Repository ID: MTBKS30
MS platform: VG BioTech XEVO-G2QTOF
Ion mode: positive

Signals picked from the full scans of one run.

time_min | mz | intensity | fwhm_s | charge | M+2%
12.16 | 142.122 | 4.8e2 | 10 | - | -
12.24 | 111.080 | 3.9e1 | 3 | - | -
12.35 | 143.130 | 4.2e1 | 6 | - | -
12.39 | 111.081 | 8.3e1 | 3 | - | -
12.48 | 142.122 | 3.6e2 | 7 | - | -
12.48 | 143.124 | 8.6e1 | 4 | - | -
12.57 | 111.083 | 5.9e1 | 4 | - | -
12.63 | 93.070 | 2.8e1 | 2 | - | -
12.63 | 84.080 | 2.5e1 | 2 | - | -
12.70 | 103.955 | 6.5e1 | 2 | - | -
12.70 | 111.085 | 5.7e1 | 6 | - | -
13.23 | 141.960 | 4.2e1 | 4 | - | -
13.46 | 97.967 | 6.3e1 | 4 | - | -
13.61 | 97.969 | 4.6e1 | 4 | - | -
14.82 | 97.967 | 4.4e1 | 5 | - | -
